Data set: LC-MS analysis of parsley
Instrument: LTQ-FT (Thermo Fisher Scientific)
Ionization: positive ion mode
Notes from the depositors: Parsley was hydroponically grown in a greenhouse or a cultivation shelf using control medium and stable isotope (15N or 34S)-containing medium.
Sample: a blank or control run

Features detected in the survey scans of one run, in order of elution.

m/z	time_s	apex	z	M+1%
282.2799	5362	2.3e4	-	-
300.2905	5362	7.0e3	-	-
471.2481	5365	4.0e3	-	-
848.5211	5371	3.4e3	1	58
282.2798	5376	2.4e4	1	14
322.2727	5376	3.9e3	-	-
341.2517	5379	2.2e4	1	14
576.4132	5379	3.7e3	1	32
804.4936	5391	3.4e3	1	57
327.2720	5394	7.3e4	-	-
354.3196	5408	2.7e4	1	15
339.3460	5411	7.8e3	1	12
338.3424	5420	4.9e4	-	-
721.5048	5420	9.0e3	-	-
428.3391	5440	6.6e3	-	-
437.3756	5440	6.3e3	1	23
550.4935	5440	5.9e3	1	16
338.3425	5451	5.6e4	1	20
282.2798	5451	4.4e4	1	13
300.2905	5451	9.8e3	1	17
355.3232	5451	3.4e3	-	-
322.2727	5454	5.1e3	1	15
345.2832	5457	5.5e3	-	-
355.3233	5462	3.6e3	-	-
354.9331	5465	5.6e3	-	-
589.4673	5468	1.3e4	1	25
372.3487	5468	4.2e3	-	-
277.1806	5468	3.9e3	-	-
339.3463	5471	1.1e4	-	-
426.2897	5471	5.1e3	-	-
338.3425	5479	5.0e4	-	-
345.2832	5485	5.6e3	-	-
355.3233	5485	3.5e3	-	-
498.4020	5497	1.3e4	1	17
481.3754	5497	8.0e3	1	23
282.2798	5499	3.7e4	1	12
300.2905	5499	1.1e4	1	12
322.2727	5499	4.6e3	1	15
389.1132	5508	1.4e4	1	12
371.1025	5508	7.3e3	1	15
355.3233	5508	3.4e3	-	-
341.2519	5511	1.7e4	1	15
343.2675	5514	1.1e4	-	-
354.3198	5528	2.4e4	-	-
536.2668	5537	3.2e4	1	20
522.2513	5537	2.7e4	1	16
505.2244	5537	2.4e4	1	15
550.2830	5537	7.1e3	1	26
778.2349	5545	8.9e3	-	-
776.2369	5557	2.9e4	1	49
297.2434	5557	6.5e3	-	-
790.2534	5568	5.6e3	-	-
791.2538	5586	3.4e3	-	-
327.2722	5589	8.3e4	-	-
779.2349	5589	3.9e3	-	-
741.2002	5591	3.8e3	1	51
283.2640	5606	4.8e3	-	-
329.2881	5609	4.9e3	-	-
372.3486	5612	9.2e3	1	17
394.3308	5612	4.6e3	1	15
279.2328	5612	4.0e3	-	-
354.3199	5614	2.3e4	-	-
575.5060	5632	3.4e3	-	-
613.8821	5634	3.5e3	-	-
345.2834	5637	5.4e3	-	-
328.2758	5640	1.5e4	-	-
428.3393	5643	9.6e3	-	-
324.2082	5663	5.6e3	-	-
327.2722	5680	9.1e4	-	-
329.2882	5694	4.4e3	-	-
328.2758	5720	1.5e4	-	-
367.2654	5723	3.6e3	-	-
738.5330	5742	1.1e4	-	-
668.6027	5742	3.5e3	-	-
426.2899	5748	7.9e3	-	-
284.2957	5750	1.4e4	-	-
341.2520	5750	5.8e3	-	-
328.2759	5762	1.6e4	-	-
528.2621	5765	1.1e4	1	21
514.2465	5765	8.3e3	1	22
426.2902	5765	6.9e3	-	-
497.2198	5765	6.8e3	1	22
519.2023	5765	3.4e3	-	-
297.2435	5779	6.4e3	-	-
279.2329	5779	4.6e3	1	20
284.2958	5782	2.0e4	1	11
399.2556	5782	3.5e3	1	21
428.3394	5784	1.0e4	-	-
440.2696	5784	3.5e3	-	-
354.3201	5810	1.2e4	-	-
428.3395	5822	1.2e4	1	17
653.5396	5822	7.5e3	-	-
613.8964	5822	3.7e3	-	-
556.4444	5827	7.3e3	-	-
359.2627	5830	7.0e3	-	-
426.2899	5844	8.0e3	-	-
327.2722	5850	1.1e5	-	-
310.3116	5850	6.1e3	1	20
334.3118	5850	5.3e3	-	-
600.4716	5850	4.3e3	-	-
